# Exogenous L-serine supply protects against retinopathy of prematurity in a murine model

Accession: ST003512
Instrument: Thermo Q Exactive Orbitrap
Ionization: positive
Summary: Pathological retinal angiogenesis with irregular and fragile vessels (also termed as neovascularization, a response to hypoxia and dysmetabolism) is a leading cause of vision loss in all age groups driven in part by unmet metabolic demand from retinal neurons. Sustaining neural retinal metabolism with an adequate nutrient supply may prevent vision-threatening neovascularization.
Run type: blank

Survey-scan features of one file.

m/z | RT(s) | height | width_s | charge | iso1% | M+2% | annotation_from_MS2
271.9520 | 333 | 1.6e5 | 13 | 1 | 7 | 39 |
106.0864 | 333 | 5.9e4 | 17 | - | - | - |
91.0295 | 335 | 5.7e4 | 698 | - | - | - |
192.9848 | 339 | 1.3e5 | 12 | 1 | 5 | 43 |
239.9801 | 339 | 9.3e4 | 12 | - | - | - |
148.0963 | 343 | 2.8e5 | 22 | 1 | 5 | - |
189.1227 | 344 | 1.6e5 | 231 | - | - | - |
130.0860 | 345 | 3.9e5 | 16 | 1 | 5 | - |
103.9554 | 345 | 1.5e5 | 13 | - | - | - |
105.9535 | 351 | 5.6e4 | 12 | - | - | - |
105.9534 | 356 | 6.1e4 | 9 | - | - | - |
268.1029 | 362 | 7.6e5 | 21 | 1 | 9 | - |
121.0395 | 369 | 6.8e5 | 16 | 1 | 5 | - |
139.0498 | 369 | 3.3e5 | 16 | 1 | 6 | - |
111.0554 | 370 | 1.1e5 | 48 | - | - | - |
93.0450 | 370 | 5.6e4 | 17 | - | - | - |
182.1897 | 376 | 1.7e5 | 19 | - | - | - |
105.9535 | 376 | 5.9e4 | 22 | - | - | - |
103.9553 | 378 | 1.4e5 | 12 | - | - | - |
73.0765 | 380 | 1.4e5 | 5 | - | - | - |
75.0558 | 380 | 6.7e4 | 5 | - | - | - |
349.0733 | 381 | 7.5e4 | 181 | - | - | - |
103.9553 | 389 | 1.5e5 | 14 | - | - | - |
98.0715 | 392 | 2.4e5 | 5 | - | - | - |
101.0712 | 392 | 1.7e5 | 5 | - | - | - |
73.0765 | 392 | 1.5e5 | 5 | - | - | - |
75.0558 | 392 | 1.0e5 | 5 | - | - | - |
136.0614 | 399 | 2.4e5 | 31 | 1 | 5 | - |
103.9553 | 400 | 1.5e5 | 7 | - | - | - |
281.0473 | 400 | 1.0e5 | 188 | 1 | 6 | - |
233.9140 | 401 | 5.5e5 | 303 | - | - | - |
131.1621 | 403 | 4.1e5 | 19 | 1 | 3 | - |
130.1587 | 404 | 4.5e6 | 19 | 1 | 0 | - |
103.9554 | 411 | 1.3e5 | 12 | - | - | - |
98.0715 | 415 | 4.7e5 | 5 | - | - | - |
73.0765 | 415 | 3.1e5 | 5 | - | - | - |
101.0711 | 415 | 3.0e5 | 5 | - | - | - |
75.0558 | 415 | 1.6e5 | 5 | - | - | - |
112.0870 | 415 | 1.4e5 | 5 | - | - | - |
84.0560 | 415 | 1.4e5 | 5 | - | - | - |
97.0763 | 415 | 1.2e5 | 5 | - | - | - |
140.0814 | 415 | 1.2e5 | 5 | - | - | - |
113.0710 | 415 | 7.8e4 | 5 | - | - | - |
87.0557 | 415 | 7.5e4 | 5 | - | - | - |
126.0660 | 415 | 6.6e4 | 5 | - | - | - |
89.0713 | 415 | 6.2e4 | 5 | - | - | - |
100.0508 | 415 | 6.2e4 | 5 | - | - | - |
137.0818 | 415 | 6.2e4 | 5 | - | - | - |
85.0764 | 415 | 5.9e4 | 5 | - | - | - |
128.0817 | 415 | 5.8e4 | 7 | - | - | - |
103.9554 | 419 | 1.4e5 | 13 | - | - | - |
98.0715 | 422 | 4.1e5 | 5 | - | - | - |
110.0714 | 422 | 2.5e5 | 5 | - | - | - |
97.0763 | 422 | 2.0e5 | 5 | - | - | - |
112.0870 | 422 | 2.0e5 | 5 | - | - | - |
114.0662 | 422 | 2.0e5 | 16 | - | - | - |
122.0713 | 422 | 1.5e5 | 5 | - | - | - |
140.0815 | 422 | 1.4e5 | 5 | - | - | - |
137.0818 | 422 | 1.4e5 | 5 | - | - | - |
126.0660 | 422 | 9.2e4 | 5 | - | - | - |
113.0710 | 422 | 7.8e4 | 5 | - | - | - |
95.0607 | 422 | 7.8e4 | 5 | - | - | - |
128.0817 | 422 | 6.5e4 | 5 | - | - | - |
100.0508 | 422 | 5.8e4 | 5 | - | - | - |
154.0969 | 422 | 5.8e4 | 5 | - | - | - |
138.0659 | 422 | 5.6e4 | 5 | - | - | - |
137.0454 | 428 | 2.4e5 | 13 | 1 | 5 | - |
150.1120 | 429 | 1.5e6 | 13 | 1 | 6 | - |
105.9535 | 430 | 5.9e4 | 15 | - | - | - |
103.9554 | 437 | 1.5e5 | 20 | - | - | - |
122.0810 | 439 | 1.8e6 | 253 | 1 | 4 | - |
166.0857 | 439 | 2.5e5 | 17 | 1 | 8 | - |
176.1129 | 439 | 6.6e4 | 16 | - | - | - |
120.0807 | 440 | 2.8e5 | 17 | 1 | 7 | - |
129.1045 | 441 | 6.1e4 | 17 | - | - | - |
190.1067 | 444 | 2.0e5 | 263 | - | - | - |
128.0704 | 447 | 7.2e4 | 208 | - | - | - |
137.0805 | 448 | 6.0e4 | 13 | - | - | - |
190.0501 | 459 | 6.0e4 | 180 | - | - | - |
130.0496 | 460 | 1.8e5 | 13 | - | - | - |
105.9535 | 463 | 6.4e4 | 5 | - | - | - |
137.0454 | 464 | 7.8e5 | 15 | 1 | 4 | - |
307.0427 | 465 | 3.0e5 | 15 | 1 | 10 | 6 |
291.0690 | 467 | 4.0e5 | 15 | 1 | 9 | - |
269.0870 | 467 | 6.7e4 | 15 | 1 | 12 | - |
103.9554 | 472 | 1.6e5 | 26 | - | - | - |
229.0495 | 475 | 3.7e5 | 185 | - | - | - |
132.1017 | 480 | 2.4e5 | 19 | - | - | - |
103.9554 | 480 | 1.5e5 | 11 | - | - | - |
98.0715 | 483 | 2.2e5 | 5 | - | - | - |
97.0763 | 483 | 1.9e5 | 5 | - | - | - |
110.0714 | 483 | 1.7e5 | 5 | - | - | - |
112.0870 | 483 | 1.3e5 | 5 | - | - | - |
122.0713 | 483 | 1.0e5 | 5 | - | - | - |
137.0819 | 483 | 9.3e4 | 7 | - | - | - |
140.0815 | 483 | 7.9e4 | 5 | - | - | - |
126.0660 | 483 | 5.9e4 | 5 | - | - | - |
105.9536 | 486 | 5.7e4 | 11 | - | - | - |
103.9554 | 493 | 1.6e5 | 27 | - | - | - |
105.9535 | 494 | 6.4e4 | 5 | - | - | - |
188.0700 | 504 | 5.5e5 | 15 | 1 | 10 | - |
205.0965 | 504 | 3.1e5 | 15 | 1 | 10 | - |
162.0756 | 505 | 1.7e5 | 14 | 1 | 5 | - |
123.0916 | 508 | 9.0e4 | 33 | 1 | 6 | - |
193.0012 | 509 | 6.2e4 | 14 | - | - | - |
207.0168 | 510 | 7.8e4 | 12 | - | - | - |
132.1016 | 512 | 2.0e5 | 19 | - | - | - |
139.9876 | 512 | 9.6e4 | 14 | - | - | - |
86.0968 | 513 | 1.6e5 | 20 | 1 | 5 | - |
152.0562 | 514 | 4.4e5 | 15 | 1 | 4 | - |
103.9554 | 516 | 1.4e5 | 18 | - | - | - |
213.1126 | 516 | 8.4e4 | 15 | 1 | 14 | - |
174.0381 | 517 | 1.3e5 | 14 | - | - | - |
150.0579 | 521 | 2.3e5 | 15 | 1 | 8 | - |
133.0315 | 521 | 9.6e4 | 15 | - | - | - |
156.0716 | 521 | 7.9e4 | 14 | - | - | - |
121.0396 | 523 | 6.0e4 | 11 | - | - | - |
139.0498 | 524 | 1.1e6 | 11 | 1 | 5 | - |
112.0506 | 531 | 2.7e5 | 419 | - | - | - |
105.9535 | 532 | 6.1e4 | 37 | - | - | - |
103.9554 | 538 | 1.5e5 | 10 | - | - | - |
168.0683 | 539 | 8.3e5 | 359 | - | - | - |
98.0715 | 539 | 1.0e5 | 5 | - | - | - |
112.0870 | 539 | 6.3e4 | 5 | - | - | - |
103.9554 | 542 | 1.5e5 | 6 | - | - | - |
152.0562 | 549 | 5.7e5 | 14 | 1 | 4 | - |
306.0798 | 549 | 3.8e5 | 14 | 1 | 7 | - |
322.0537 | 549 | 3.3e5 | 14 | 1 | 9 | 5 |
284.0979 | 549 | 2.5e5 | 14 | 1 | 11 | - |
105.9535 | 559 | 6.6e4 | 7 | - | - | - |
103.9554 | 561 | 1.5e5 | 18 | - | - | - |
239.0005 | 563 | 1.4e5 | 389 | - | - | - |
204.1224 | 572 | 2.1e5 | 12 | 1 | 8 | - |
118.0862 | 574 | 4.6e5 | 12 | 1 | 4 | - |
103.9554 | 576 | 1.4e5 | 15 | - | - | - |
105.9536 | 582 | 6.2e4 | 10 | - | - | - |
149.0229 | 583 | 5.6e5 | 8 | 1 | 6 | - |
103.9554 | 586 | 1.5e5 | 19 | - | - | - |
72.0813 | 589 | 2.9e5 | 167 | 1 | 4 | - |
282.1187 | 589 | 2.9e5 | 11 | 1 | 12 | - |
124.0868 | 589 | 1.8e5 | 23 | - | - | - |
105.9536 | 592 | 6.5e4 | 21 | - | - | - |
182.0807 | 593 | 4.8e5 | 14 | 1 | 8 | - |
136.0754 | 593 | 1.9e5 | 12 | 1 | 8 | - |
165.0542 | 593 | 1.3e5 | 14 | 1 | 9 | - |
192.1077 | 593 | 9.8e4 | 12 | - | - | - |
123.0440 | 593 | 7.5e4 | 12 | - | - | - |
91.0546 | 593 | 7.1e4 | 14 | - | - | - |
124.0868 | 597 | 1.7e5 | 8 | - | - | - |
348.0692 | 611 | 1.2e6 | 8 | 1 | 12 | 1 |
104.0708 | 611 | 4.4e5 | 387 | - | - | - |
268.1030 | 611 | 3.5e5 | 11 | 1 | 9 | - |
136.0615 | 611 | 2.0e5 | 10 | 1 | 5 | - |
370.0511 | 611 | 1.4e5 | 8 | 1 | 10 | - |
426.0464 | 611 | 7.4e4 | 10 | - | - | - |
105.9536 | 612 | 6.0e4 | 17 | - | - | - |
103.9554 | 614 | 1.5e5 | 28 | - | - | - |
128.9533 | 616 | 9.4e4 | 139 | - | - | - |
203.0519 | 619 | 5.8e4 | 14 | - | - | - |
385.1278 | 627 | 8.0e4 | 15 | 1 | 15 | - |
105.9536 | 632 | 5.9e4 | 25 | - | - | - |
144.9272 | 637 | 5.8e4 | 139 | - | - | - |
116.0706 | 647 | 1.7e6 | 11 | 1 | 4 | - |
70.0657 | 647 | 2.3e5 | 12 | 1 | 4 | - |
124.0868 | 647 | 2.1e5 | 83 | - | - | - |
122.0840 | 647 | 1.4e5 | 11 | - | - | - |
103.9554 | 648 | 1.3e5 | 10 | - | - | - |
325.0421 | 652 | 7.5e4 | 8 | 1 | 10 | - |
664.1147 | 658 | 7.5e4 | 15 | 1 | 20 | - |
332.5607 | 658 | 5.9e4 | 15 | 2 | 22 | - |
105.9536 | 658 | 5.5e4 | 10 | - | - | - |
103.9554 | 659 | 1.3e5 | 35 | - | - | - |
98.9844 | 673 | 1.8e5 | 18 | - | - | - |
192.0236 | 673 | 9.4e4 | 10 | - | - | - |
195.0022 | 673 | 6.4e4 | 18 | - | - | - |
173.0204 | 673 | 5.8e4 | 18 | - | - | - |
148.0599 | 674 | 2.8e6 | 20 | 1 | 5 | 1 |
130.0496 | 674 | 9.3e5 | 20 | 1 | 4 | - |
84.0448 | 674 | 7.2e5 | 20 | 1 | 4 | - |
126.0218 | 679 | 7.4e5 | 15 | 1 | 1 | 3 |
148.0034 | 679 | 1.2e5 | 17 | - | - | - |
169.9853 | 679 | 1.1e5 | 17 | - | - | - |
105.9536 | 681 | 5.6e4 | 11 | - | - | - |
263.0816 | 683 | 5.8e4 | 75 | - | - | - |
185.1642 | 686 | 1.5e5 | 25 | 1 | 10 | - |
102.0552 | 687 | 1.8e5 | 28 | 1 | 4 | - |
212.0423 | 687 | 8.8e4 | 11 | - | - | - |
103.9554 | 690 | 1.2e5 | 7 | - | - | - |
137.0455 | 690 | 1.2e5 | 15 | 1 | 5 | 14 |
247.1392 | 690 | 5.6e4 | 10 | - | - | - |
134.0445 | 691 | 6.3e5 | 21 | - | - | - |
124.0868 | 691 | 1.8e5 | 354 | - | - | - |
88.0397 | 691 | 1.2e5 | 21 | - | - | - |
178.0081 | 691 | 7.8e4 | 21 | - | - | - |
349.0532 | 691 | 6.9e4 | 15 | 1 | 11 | - |
120.0655 | 692 | 5.8e5 | 12 | 1 | 4 | - |
74.0606 | 692 | 1.8e5 | 12 | - | - | - |
125.0758 | 692 | 6.2e4 | 11 | - | - | - |
170.0919 | 694 | 2.8e5 | 15 | 1 | 6 | - |
428.0356 | 698 | 2.7e5 | 18 | - | - | - |
162.0756 | 699 | 9.3e4 | 8 | - | - | - |
450.0174 | 701 | 5.6e4 | 24 | 1 | 13 | - |
132.0653 | 702 | 1.2e6 | 13 | 1 | 4 | - |
86.0605 | 702 | 1.8e5 | 14 | 1 | 4 | - |
99.0920 | 706 | 6.4e4 | 26 | - | - | - |
162.1119 | 709 | 3.0e6 | 11 | 1 | 7 | - | C7H16NO3+
174.0867 | 712 | 1.2e5 | 78 | - | - | - |
128.9534 | 712 | 8.5e4 | 32 | - | - | - |
276.1181 | 715 | 1.1e5 | 11 | 1 | 10 | - |
168.0761 | 716 | 5.9e4 | 18 | - | - | - |
324.0578 | 722 | 6.2e4 | 13 | - | - | - |
90.0552 | 723 | 1.6e6 | 11 | 1 | 3 | - |
151.0472 | 723 | 9.3e4 | 8 | - | - | - |
160.1803 | 723 | 6.2e4 | 115 | - | - | - |
132.0763 | 724 | 6.6e7 | 11 | 1 | 0 | - |
133.0796 | 724 | 3.0e6 | 9 | 1 | 1 | - |
133.0734 | 724 | 6.6e5 | 9 | 1 | 4 | - |
169.0577 | 724 | 6.1e5 | 8 | 1 | 4 | - |
114.0662 | 724 | 4.8e5 | 9 | 1 | 5 | - |
158.1533 | 724 | 2.7e5 | 13 | 1 | 8 | - |
185.0315 | 724 | 2.0e5 | 8 | - | - | - |
191.0394 | 724 | 9.2e4 | 9 | - | - | - |
152.0312 | 724 | 6.4e4 | 8 | - | - | - |
103.9554 | 726 | 1.2e5 | 9 | - | - | - |
155.0421 | 726 | 9.0e4 | 12 | - | - | - |
130.0225 | 727 | 1.1e5 | 13 | - | - | - |
105.9536 | 727 | 6.2e4 | 26 | - | - | - |
147.0758 | 728 | 1.5e7 | 12 | 1 | 5 | 1 |
84.0447 | 728 | 4.0e6 | 12 | 1 | 4 | - |
132.1038 | 728 | 4.0e5 | 13 | 1 | 5 | - |
148.0729 | 728 | 9.3e4 | 12 | - | - | - |
252.1432 | 728 | 8.1e4 | 121 | 1 | 15 | - |
130.0496 | 730 | 1.3e7 | 12 | 1 | 5 | 4 |
101.0711 | 730 | 2.4e5 | 12 | 1 | 6 | - |
142.9477 | 730 | 6.4e4 | 15 | - | - | - |
147.1076 | 731 | 1.2e5 | 8 | - | - | - |
133.0604 | 732 | 3.0e5 | 13 | 1 | 5 | - |
103.9554 | 735 | 1.5e5 | 10 | - | - | - |
103.9554 | 739 | 1.5e5 | 9 | - | - | - |
110.0271 | 739 | 8.2e4 | 11 | - | - | - |
129.0657 | 740 | 3.3e5 | 11 | 1 | 4 | - |
217.1287 | 742 | 1.0e5 | 9 | 1 | 8 | - |
278.9087 | 743 | 5.8e4 | 33 | - | - | - |
200.9971 | 744 | 1.9e5 | 43 | - | - | - |
256.9267 | 744 | 1.6e5 | 19 | - | - | - |
98.9844 | 744 | 1.0e5 | 22 | - | - | - |
336.8929 | 744 | 6.7e4 | 14 | - | - | - |
316.8934 | 744 | 6.7e4 | 26 | 1 | 10 | 8 |
280.9631 | 746 | 1.1e5 | 19 | - | - | - |
148.0599 | 749 | 2.6e5 | 11 | 1 | 5 | - |
305.0967 | 750 | 3.3e5 | 10 | 1 | 10 | - |
350.1545 | 750 | 8.8e4 | 10 | 1 | 13 | - |
327.0787 | 750 | 5.9e4 | 10 | - | - | - |
258.1091 | 754 | 1.1e6 | 9 | 1 | 7 | 1 | C8H21NO6P+
156.0762 | 757 | 2.4e6 | 26 | - | - | - |
364.0637 | 757 | 7.8e5 | 14 | 1 | 9 | 2 |
152.0562 | 757 | 2.9e5 | 14 | 1 | 4 | - |
386.0459 | 757 | 6.7e4 | 12 | 1 | 10 | - |
176.1024 | 758 | 3.9e5 | 12 | 1 | 5 | - |
83.0608 | 758 | 1.3e5 | 33 | 1 | 4 | - |
110.0713 | 759 | 9.6e5 | 26 | 1 | 4 | - |
106.0500 | 759 | 8.7e5 | 11 | 1 | 3 | - |
88.0397 | 759 | 9.0e4 | 11 | - | - | - |
146.1171 | 759 | 6.2e4 | 12 | - | - | - |
165.0874 | 761 | 9.8e5 | 26 | - | - | - |
157.0796 | 761 | 1.5e5 | 23 | - | - | - |
118.0791 | 762 | 3.2e5 | 26 | - | - | - |
76.0398 | 763 | 8.6e5 | 11 | 1 | 2 | - |
198.9427 | 765 | 6.3e4 | 57 | - | - | - |
146.0919 | 768 | 2.0e6 | 10 | 1 | 5 | - |
277.1019 | 769 | 1.1e6 | 10 | 1 | 9 | - |
103.9554 | 769 | 1.1e5 | 9 | - | - | - |
118.0611 | 770 | 9.4e5 | 9 | 1 | 2 | - |
176.9609 | 773 | 4.5e5 | 49 | - | - | - |
254.9378 | 776 | 7.8e4 | 53 | - | - | - |
160.1327 | 780 | 1.2e5 | 14 | 1 | 9 | - |
127.0977 | 781 | 5.9e4 | 52 | - | - | - |
142.0260 | 784 | 1.9e6 | 16 | 1 | 2 | - |
220.0029 | 784 | 2.3e5 | 16 | - | - | - |
244.0391 | 784 | 8.2e4 | 16 | - | - | - |
164.0078 | 785 | 2.7e5 | 21 | - | - | - |
283.0444 | 785 | 2.6e5 | 12 | 1 | 4 | - |
343.0110 | 785 | 1.1e5 | 14 | - | - | - |
103.9553 | 785 | 8.9e4 | 11 | - | - | - |
305.0263 | 785 | 7.1e4 | 16 | - | - | - |
176.1023 | 787 | 1.3e6 | 10 | 1 | 5 | - |
159.0759 | 787 | 1.3e6 | 10 | 1 | 5 | - |
113.0710 | 788 | 1.3e5 | 10 | - | - | - |
104.0902 | 790 | 6.6e4 | 11 | - | - | - |
104.0519 | 790 | 5.9e4 | 10 | - | - | - |
80.0499 | 791 | 7.7e4 | 11 | - | - | - |
104.0707 | 793 | 8.3e6 | 11 | 1 | 0 | - |
87.0444 | 793 | 3.1e6 | 11 | 1 | 4 | - |
86.0604 | 793 | 2.8e6 | 11 | 1 | 4 | - |
105.0740 | 793 | 3.7e5 | 11 | 1 | 8 | - |
69.0340 | 793 | 2.8e5 | 11 | 1 | 4 | - |
427.0940 | 801 | 2.4e5 | 11 | 1 | 10 | 6 |
103.9554 | 803 | 1.1e5 | 21 | - | - | - |
291.1289 | 806 | 2.2e5 | 8 | 1 | 8 | - |
118.0863 | 806 | 8.9e4 | 11 | - | - | - |
184.0285 | 816 | 6.9e4 | 7 | - | - | - |
103.9554 | 817 | 9.6e4 | 7 | - | - | - |
184.1191 | 817 | 7.3e4 | 15 | - | - | - |
613.1576 | 819 | 1.2e6 | 8 | 1 | 19 | 5 |
307.0820 | 819 | 7.6e5 | 8 | 2 | 19 | - |
635.1392 | 819 | 1.8e5 | 8 | 1 | 22 | 8 |
263.0491 | 819 | 6.0e4 | 14 | - | - | - |
184.0727 | 820 | 1.6e7 | 18 | 1 | 6 | 1 | C5H15NO4P+
262.0496 | 820 | 1.7e6 | 14 | 1 | 4 | 3 |
124.9997 | 820 | 1.9e5 | 16 | - | - | - |
86.0968 | 820 | 1.9e5 | 27 | 1 | 5 | - |
98.9845 | 820 | 1.3e5 | 26 | - | - | - |
340.0268 | 820 | 8.3e4 | 15 | - | - | - |
286.0860 | 820 | 7.1e4 | 14 | 1 | 9 | - |
206.0545 | 823 | 1.6e5 | 30 | 1 | 6 | - |
203.0518 | 825 | 9.3e4 | 9 | - | - | - |
227.1130 | 828 | 3.2e5 | 12 | 1 | 8 | - |
444.0302 | 831 | 1.0e5 | 22 | 1 | 10 | - |
223.0739 | 831 | 9.7e4 | 11 | 1 | 7 | - |
103.9554 | 834 | 1.0e5 | 14 | - | - | - |
215.0155 | 838 | 6.3e4 | 66 | 1 | 8 | - |
103.9554 | 842 | 1.0e5 | 10 | - | - | - |
399.1433 | 847 | 4.9e5 | 24 | 1 | 13 | - |
103.9554 | 853 | 1.0e5 | 14 | - | - | - |
276.1545 | 854 | 5.9e4 | 11 | 1 | 15 | - |
103.9554 | 870 | 1.0e5 | 15 | - | - | - |
220.9247 | 878 | 5.5e4 | 110 | - | - | - |
103.9554 | 881 | 1.1e5 | 15 | - | - | - |
464.0804 | 887 | 8.8e4 | 11 | 1 | 14 | - |
103.9554 | 893 | 9.1e4 | 8 | - | - | - |
106.0864 | 909 | 1.7e5 | 32 | 1 | 5 | - |
103.9554 | 912 | 1.1e5 | 36 | - | - | - |
160.1804 | 930 | 7.8e4 | 160 | - | - | - |
344.0577 | 939 | 2.3e6 | 9 | 1 | 10 | 1 |
322.0758 | 939 | 1.7e6 | 9 | 1 | 10 | 1 |
360.0314 | 939 | 1.0e6 | 9 | 1 | 9 | 5 |
367.1335 | 939 | 2.2e5 | 7 | 1 | 11 | - |
304.0653 | 939 | 1.9e5 | 9 | 1 | 10 | - |
90.0917 | 939 | 1.2e5 | 24 | - | - | - |
194.0442 | 939 | 8.5e4 | 9 | - | - | - |
366.0396 | 939 | 7.9e4 | 11 | 1 | 14 | - |
276.0705 | 939 | 7.5e4 | 9 | - | - | - |
212.0547 | 939 | 6.6e4 | 9 | - | - | - |
665.1260 | 939 | 6.0e4 | 7 | 1 | 20 | - |
258.0599 | 939 | 5.5e4 | 9 | - | - | - |
224.0941 | 942 | 2.0e5 | 506 | - | - | - |
103.9554 | 946 | 9.7e4 | 18 | - | - | - |
263.0818 | 957 | 9.5e4 | 51 | 1 | 8 | - |
225.1260 | 958 | 6.4e4 | 233 | - | - | - |
103.9554 | 968 | 1.0e5 | 19 | - | - | - |
239.0006 | 969 | 2.3e5 | 130 | - | - | - |
128.9534 | 969 | 7.7e4 | 54 | - | - | - |
229.0496 | 979 | 3.3e5 | 137 | - | - | - |
247.1079 | 979 | 8.1e4 | 50 | - | - | - |
263.0369 | 979 | 6.2e4 | 140 | - | - | - |
281.0474 | 983 | 1.3e5 | 131 | - | - | - |
138.1051 | 986 | 6.8e4 | 22 | - | - | - |
72.0813 | 987 | 2.2e5 | 181 | - | - | - |
130.0973 | 987 | 1.4e5 | 25 | 1 | 5 | - |
70.0657 | 987 | 8.2e4 | 30 | - | - | - |
103.9554 | 994 | 1.1e5 | 34 | - | - | - |
257.9318 | 998 | 2.9e6 | 17 | 1 | 0 | 1 |
262.8872 | 998 | 6.9e5 | 25 | - | - | - |
278.8611 | 998 | 1.1e5 | 23 | - | - | - |
514.8571 | 998 | 9.5e4 | 9 | - | - | - |
335.9089 | 998 | 9.2e4 | 19 | - | - | - |
274.9583 | 998 | 8.5e4 | 13 | - | - | - |
519.8124 | 998 | 6.3e4 | 16 | - | - | - |
497.8305 | 998 | 5.6e4 | 9 | - | - | - |
284.8691 | 1007 | 1.9e5 | 40 | - | - | - |
223.0445 | 1007 | 1.2e5 | 473 | - | - | - |
300.8430 | 1007 | 8.5e4 | 33 | - | - | - |
197.9878 | 1009 | 2.3e5 | 461 | - | - | - |
199.0082 | 1009 | 6.0e4 | 408 | - | - | - |
242.6411 | 1024 | 1.1e5 | 21 | 2 | 21 | - |
103.9554 | 1040 | 1.1e5 | 72 | - | - | - |
90.0917 | 1043 | 1.3e5 | 51 | 1 | 3 | - |
263.0369 | 1076 | 6.5e4 | 280 | - | - | - |
103.9554 | 1079 | 9.1e4 | 30 | - | - | - |
104.0877 | 1100 | 7.3e4 | 5 | 1 | 6 | - |
104.1071 | 1104 | 7.5e6 | 31 | 1 | 0 | - |
105.1104 | 1105 | 4.2e5 | 30 | 1 | 3 | - |
137.0706 | 1109 | 3.8e5 | 19 | 1 | 7 | - |
103.9553 | 1111 | 7.6e4 | 6 | - | - | - |
104.0878 | 1112 | 7.3e4 | 6 | - | - | - |
103.9554 | 1120 | 9.3e4 | 10 | - | - | - |
103.9554 | 1127 | 9.7e4 | 26 | - | - | - |
337.8980 | 1129 | 7.5e4 | 15 | - | - | - |
104.0708 | 1140 | 1.2e5 | 196 | - | - | - |
281.0474 | 1147 | 1.4e5 | 277 | - | - | - |
103.9554 | 1156 | 9.4e4 | 15 | - | - | - |
120.0475 | 1156 | 8.9e4 | 293 | - | - | - |
138.0578 | 1156 | 6.9e4 | 294 | - | - | - |
239.0005 | 1162 | 2.9e5 | 275 | - | - | - |
297.0213 | 1166 | 5.7e4 | 250 | - | - | - |
103.9554 | 1173 | 9.3e4 | 13 | - | - | - |
203.1496 | 1178 | 3.8e5 | 25 | - | - | - |
103.9554 | 1191 | 8.8e4 | 17 | - | - | - |
103.9554 | 1195 | 8.9e4 | 5 | - | - | - |
86.0968 | 1196 | 2.3e6 | 66 | 1 | 5 | - | C5H12N+
